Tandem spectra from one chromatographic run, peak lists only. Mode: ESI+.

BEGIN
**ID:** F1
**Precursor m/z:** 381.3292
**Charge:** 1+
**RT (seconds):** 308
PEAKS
381.329;100
145.042;15
129.048;12
363.317;6
365.299;4
131.027;4
347.288;1
227.069;1
113.016;1
217.963;1
END

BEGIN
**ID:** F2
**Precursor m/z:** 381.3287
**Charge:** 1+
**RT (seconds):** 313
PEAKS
381.329;100
145.043;14
129.048;13
363.318;7
365.298;4
347.288;3
131.027;2
248.744;1
END

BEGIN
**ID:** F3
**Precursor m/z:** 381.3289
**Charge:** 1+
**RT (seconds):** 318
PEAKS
381.329;100
145.043;15
129.048;11
363.318;6
365.298;3
347.289;3
131.027;2
147.022;1
113.016;1
END

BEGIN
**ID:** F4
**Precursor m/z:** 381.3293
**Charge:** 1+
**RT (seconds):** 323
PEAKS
381.329;100
145.043;15
129.048;14
363.319;6
365.298;4
131.027;2
113.016;2
347.288;2
END

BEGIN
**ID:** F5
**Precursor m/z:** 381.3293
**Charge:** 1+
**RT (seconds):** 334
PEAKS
381.329;100
145.043;14
129.048;11
363.319;5
365.297;3
347.288;3
131.027;2
113.016;1
345.269;1
147.022;1
END

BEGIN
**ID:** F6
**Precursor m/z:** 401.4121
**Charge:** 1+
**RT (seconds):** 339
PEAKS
338.341;100
312.298;17
321.315;15
310.309;6
97.101;5
303.306;5
83.086;4
81.070;4
111.117;4
135.117;4
END

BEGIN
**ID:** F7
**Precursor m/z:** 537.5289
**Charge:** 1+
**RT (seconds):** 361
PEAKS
282.279;100
281.294;31
299.305;24
537.536;8
END

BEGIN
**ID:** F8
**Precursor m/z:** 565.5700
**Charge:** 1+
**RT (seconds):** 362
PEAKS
310.309;100
282.278;88
309.326;30
281.295;28
327.337;23
299.305;22
565.562;19
282.247;3
END

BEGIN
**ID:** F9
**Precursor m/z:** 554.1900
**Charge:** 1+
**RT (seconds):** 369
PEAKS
357.067;100
91.057;64
301.058;53
287.006;38
223.063;37
355.069;36
299.059;36
285.007;29
373.100;28
225.042;27
END

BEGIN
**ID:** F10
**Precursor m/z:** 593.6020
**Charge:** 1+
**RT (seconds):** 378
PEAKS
310.309;100
309.326;30
327.336;22
593.598;11
END

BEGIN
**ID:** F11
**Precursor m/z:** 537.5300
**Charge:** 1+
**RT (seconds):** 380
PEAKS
282.278;100
281.294;28
299.305;21
537.534;9
END

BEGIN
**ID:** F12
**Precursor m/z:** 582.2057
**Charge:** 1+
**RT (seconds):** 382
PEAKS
237.079;100
282.278;30
281.294;14
537.532;8
310.310;7
263.957;6
299.305;6
309.325;4
311.096;3
327.339;3
END

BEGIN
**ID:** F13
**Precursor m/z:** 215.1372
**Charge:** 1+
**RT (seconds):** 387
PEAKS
215.138;100
147.038;26
199.106;11
133.023;6
149.018;3
115.012;1
END

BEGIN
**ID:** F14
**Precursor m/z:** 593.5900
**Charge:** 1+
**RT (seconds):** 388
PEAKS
310.309;100
309.325;35
327.336;23
593.598;12
END

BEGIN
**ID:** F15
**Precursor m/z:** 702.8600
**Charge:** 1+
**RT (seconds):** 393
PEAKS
226.951;100
158.964;51
90.977;36
362.925;18
227.201;6
430.913;6
294.939;4
END

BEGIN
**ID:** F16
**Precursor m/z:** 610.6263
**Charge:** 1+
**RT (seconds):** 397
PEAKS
282.278;100
310.309;99
565.566;56
309.325;35
281.294;34
299.305;26
327.337;24
283.262;11
END

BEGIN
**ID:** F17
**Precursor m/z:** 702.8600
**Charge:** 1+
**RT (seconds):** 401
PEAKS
226.951;100
158.964;55
90.977;45
362.926;22
430.914;6
227.201;5
294.938;5
END

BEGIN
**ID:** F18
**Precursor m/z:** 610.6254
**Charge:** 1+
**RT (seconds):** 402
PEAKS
282.279;100
310.310;99
565.566;51
281.294;37
309.326;36
327.336;27
299.305;24
283.263;14
135.003;2
311.294;2
END

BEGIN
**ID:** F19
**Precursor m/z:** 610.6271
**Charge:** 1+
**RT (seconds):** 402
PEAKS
310.309;100
282.279;93
565.565;58
281.294;40
309.325;34
299.305;28
327.337;22
283.262;12
200.952;2
END

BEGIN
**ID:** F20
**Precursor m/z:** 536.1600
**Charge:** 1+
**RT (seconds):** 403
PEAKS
299.060;100
167.055;30
344.976;15
149.044;15
91.057;12
281.050;11
415.036;11
359.028;9
239.094;8
283.029;7
END

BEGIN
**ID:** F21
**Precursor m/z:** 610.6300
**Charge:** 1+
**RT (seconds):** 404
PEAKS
310.309;100
282.278;86
565.566;50
309.325;33
281.294;29
299.305;23
327.336;19
283.262;13
END

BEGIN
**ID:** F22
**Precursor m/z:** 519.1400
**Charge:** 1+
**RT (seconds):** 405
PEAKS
299.061;100
167.055;38
344.976;21
91.057;17
149.045;15
281.050;11
415.036;11
283.030;10
359.028;8
239.095;8
END

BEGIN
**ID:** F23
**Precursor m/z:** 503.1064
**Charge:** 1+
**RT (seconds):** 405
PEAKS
299.061;100
167.055;53
344.976;28
91.057;23
149.045;20
359.029;17
415.036;15
239.095;12
281.050;10
283.030;7
END

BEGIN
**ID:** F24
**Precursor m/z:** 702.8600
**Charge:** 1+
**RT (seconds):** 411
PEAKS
226.951;100
158.964;57
90.977;39
362.926;19
430.913;9
294.939;4
227.201;2
END

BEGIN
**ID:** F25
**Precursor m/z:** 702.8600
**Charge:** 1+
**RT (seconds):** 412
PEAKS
226.951;100
158.964;47
90.977;44
362.926;23
294.938;7
430.914;5
227.201;5
END

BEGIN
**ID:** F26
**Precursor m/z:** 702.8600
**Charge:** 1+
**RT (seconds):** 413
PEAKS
226.951;100
158.964;50
90.977;40
362.927;18
430.913;6
227.200;5
294.938;4
END

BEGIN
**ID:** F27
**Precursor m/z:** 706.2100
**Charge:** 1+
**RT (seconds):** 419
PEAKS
91.057;100
358.070;71
359.065;70
363.026;36
357.070;34
287.007;30
301.059;27
225.059;24
360.068;23
167.056;22
END

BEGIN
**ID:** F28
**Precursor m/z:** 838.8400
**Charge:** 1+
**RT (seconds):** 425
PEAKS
226.951;100
158.964;36
90.977;25
362.928;21
430.913;17
294.938;2
END

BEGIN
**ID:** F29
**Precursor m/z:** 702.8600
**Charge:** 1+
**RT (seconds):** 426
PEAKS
226.951;100
158.964;62
90.976;42
362.926;21
294.938;8
430.913;6
227.200;2
END

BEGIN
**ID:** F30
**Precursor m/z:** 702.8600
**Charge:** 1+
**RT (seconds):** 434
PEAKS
226.951;100
158.964;55
90.977;44
362.927;18
294.938;7
430.913;6
END

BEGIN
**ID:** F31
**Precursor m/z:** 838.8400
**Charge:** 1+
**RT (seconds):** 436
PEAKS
226.951;100
158.964;50
90.977;30
362.927;27
430.913;17
294.937;7
397.765;2
END

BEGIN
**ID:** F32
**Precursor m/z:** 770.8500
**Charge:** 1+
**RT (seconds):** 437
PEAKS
226.951;100
158.964;51
90.977;34
362.926;22
430.914;8
294.940;3
END

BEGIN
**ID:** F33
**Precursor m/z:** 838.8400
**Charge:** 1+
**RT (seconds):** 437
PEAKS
226.951;100
158.964;39
90.976;26
362.924;19
430.913;16
294.938;3
END

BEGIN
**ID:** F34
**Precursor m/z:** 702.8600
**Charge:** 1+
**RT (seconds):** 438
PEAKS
226.951;100
158.964;52
90.977;34
362.926;23
430.913;6
294.938;5
END

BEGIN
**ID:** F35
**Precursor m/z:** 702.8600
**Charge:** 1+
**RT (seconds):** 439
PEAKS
226.951;100
158.964;46
90.977;34
362.926;19
294.938;6
430.915;6
386.341;3
105.070;3
END

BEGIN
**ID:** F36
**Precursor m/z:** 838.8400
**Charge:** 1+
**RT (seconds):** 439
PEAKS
226.951;100
158.964;46
362.925;23
430.912;23
90.976;22
294.938;7
END

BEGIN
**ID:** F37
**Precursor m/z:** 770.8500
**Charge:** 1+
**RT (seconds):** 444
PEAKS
226.951;100
158.964;52
90.977;36
362.926;18
430.913;9
294.938;3
229.001;2
END

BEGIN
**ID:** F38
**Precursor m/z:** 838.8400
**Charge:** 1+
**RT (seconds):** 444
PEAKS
226.951;100
158.964;45
90.976;29
362.926;22
430.913;20
294.938;2
END

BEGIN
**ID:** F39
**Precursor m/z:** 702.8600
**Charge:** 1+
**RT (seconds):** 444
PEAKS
226.951;100
158.964;52
90.976;35
362.926;22
430.915;6
294.937;5
227.199;3
END

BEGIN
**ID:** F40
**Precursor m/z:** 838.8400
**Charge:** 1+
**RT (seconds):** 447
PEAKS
226.951;100
158.964;45
90.977;28
362.925;25
430.914;20
294.938;6
END

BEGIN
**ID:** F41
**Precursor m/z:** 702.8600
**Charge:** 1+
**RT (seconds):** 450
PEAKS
226.951;100
158.964;50
90.976;39
362.926;23
294.937;6
430.910;5
END

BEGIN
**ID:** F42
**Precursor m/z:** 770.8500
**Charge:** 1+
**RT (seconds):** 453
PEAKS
226.951;100
158.964;49
90.977;28
362.926;23
430.914;10
226.929;3
229.001;3
294.937;3
END

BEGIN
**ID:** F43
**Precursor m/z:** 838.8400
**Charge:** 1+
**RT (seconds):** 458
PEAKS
226.951;100
158.964;49
90.976;26
362.924;24
430.912;20
226.929;3
294.937;3
END

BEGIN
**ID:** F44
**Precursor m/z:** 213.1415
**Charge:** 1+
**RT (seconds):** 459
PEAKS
213.141;100
145.043;28
129.048;17
195.131;17
197.110;9
131.027;4
179.100;4
147.021;2
88.076;1
195.094;1
END

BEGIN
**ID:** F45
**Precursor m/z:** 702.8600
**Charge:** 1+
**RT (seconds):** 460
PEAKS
226.951;100
158.964;44
90.976;42
362.926;19
294.938;5
430.912;5
END

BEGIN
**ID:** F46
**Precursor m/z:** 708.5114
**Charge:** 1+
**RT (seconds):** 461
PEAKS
495.265;100
607.390;55
551.327;50
663.453;49
439.203;44
383.141;21
327.079;8
519.441;4
END

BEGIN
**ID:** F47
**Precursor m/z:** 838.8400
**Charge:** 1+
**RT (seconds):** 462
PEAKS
226.951;100
158.964;45
90.977;29
362.926;25
430.913;19
294.938;5
498.903;3
END

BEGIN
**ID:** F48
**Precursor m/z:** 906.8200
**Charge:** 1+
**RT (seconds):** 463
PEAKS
226.951;100
158.964;44
362.926;28
90.977;27
430.913;23
294.938;4
498.901;3
END

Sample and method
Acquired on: Q Exactive
Run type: blank
Title: Fungal Siderophores
Accession: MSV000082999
